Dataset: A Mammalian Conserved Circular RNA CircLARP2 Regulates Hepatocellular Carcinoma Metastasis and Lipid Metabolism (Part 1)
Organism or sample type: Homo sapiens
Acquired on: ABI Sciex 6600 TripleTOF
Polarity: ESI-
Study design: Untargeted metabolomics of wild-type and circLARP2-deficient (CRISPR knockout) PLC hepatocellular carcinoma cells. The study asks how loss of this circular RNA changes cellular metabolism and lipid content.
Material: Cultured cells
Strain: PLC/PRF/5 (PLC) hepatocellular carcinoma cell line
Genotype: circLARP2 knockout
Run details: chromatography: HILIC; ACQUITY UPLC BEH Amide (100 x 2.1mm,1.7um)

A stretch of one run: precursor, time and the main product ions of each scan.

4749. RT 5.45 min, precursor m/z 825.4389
strong (>30%): 825.4485
medium (5-30%): 141.0156 328.9864 410.9783 492.9910 497.0551
weak (<5%): 223.0219 246.9777 328.9660 387.0224 416.0329 492.9504 495.0022 574.9858 579.0531 656.9926 822.8386

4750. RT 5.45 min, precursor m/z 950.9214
strong (>30%): 141.0190 410.9669 704.8868 704.9241 786.9151 825.4323 868.8911 868.9118 868.9449 950.9200
medium (5-30%): 492.9754 623.0893 704.8979 786.9506 826.4540 891.3469 891.4014

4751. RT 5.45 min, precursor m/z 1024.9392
strong (>30%): 141.0223 696.9778 762.9536 762.9885 778.9534 779.0005 844.9645 860.9238 860.9526 860.9980 926.9254 926.9639 942.9252 942.9554
medium (5-30%): 305.0210 680.9344 739.0071 778.9182

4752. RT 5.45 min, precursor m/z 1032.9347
strong (>30%): 141.0156 786.8994 786.9112 868.8828 868.9118 868.9656 950.9330 951.9386
medium (5-30%): 223.0239 387.0224 469.0140 786.8796 860.9980 868.8372 869.9186 942.9727 972.9760

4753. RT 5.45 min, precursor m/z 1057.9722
strong (>30%): 141.0206 387.0197 551.0252 551.0516 633.0302 715.0029 715.0367 715.0555 797.0422
medium (5-30%): 223.0239 469.0140 469.0353 484.0064 648.9712 663.0392 730.0312 730.9959 797.0620

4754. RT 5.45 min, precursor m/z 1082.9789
strong (>30%): 739.0148 754.9483 821.0137 836.9576 903.0051 918.9684 985.0179 1000.9847
medium (5-30%): 141.0173 223.0197 305.0186 387.0224 574.9960 656.9890 715.0292 754.9714 821.0459 836.9982

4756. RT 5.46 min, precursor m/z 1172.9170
strong (>30%): 926.9554 1008.9626 1090.9711
medium (5-30%): 141.0206 762.9419 844.9564 1009.9805
weak (<5%): 51.9620 82.1183 223.0155 305.0137 387.0280 551.0153 680.9454 762.9846 1009.8912 1009.9359 1091.9645

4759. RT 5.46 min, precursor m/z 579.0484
strong (>30%): 141.0140 146.0845 333.0512 415.0618
medium (5-30%): 141.0223 169.0098 228.0886 246.9843 334.0547 369.0605 410.9697 497.0489

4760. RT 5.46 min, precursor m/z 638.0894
strong (>30%): 141.0173 223.0240 228.0801 310.0701 310.0874 333.0435 352.9388 376.1014 390.0331 392.0782 392.1005 393.0554 393.0805 415.0504 434.9498 474.0791 474.9331 474.9514

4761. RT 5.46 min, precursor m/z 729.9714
strong (>30%): 141.0173 305.0235 387.0307
medium (5-30%): 59.0152 154.9881 223.0219 228.0716 310.0800 319.9934 320.0261 400.9984 402.0430 403.0015 440.0343 469.0231 550.9427

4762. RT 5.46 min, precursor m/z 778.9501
strong (>30%): 141.0156 328.9864 368.9822 387.0169 410.9840 450.9631 492.9816 532.9684 574.9825 614.9750 696.9890
medium (5-30%): 223.0260 304.9990 305.0186 328.9686 387.0335 434.9410 516.9457

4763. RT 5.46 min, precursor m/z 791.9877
strong (>30%): 141.0190
medium (5-30%): 59.0131 223.0135 305.0186 328.9941 382.0297 387.0197 410.9783 450.9720 463.0201 492.9879 532.9619 532.9879 598.9199 614.9646 786.8915 786.9269
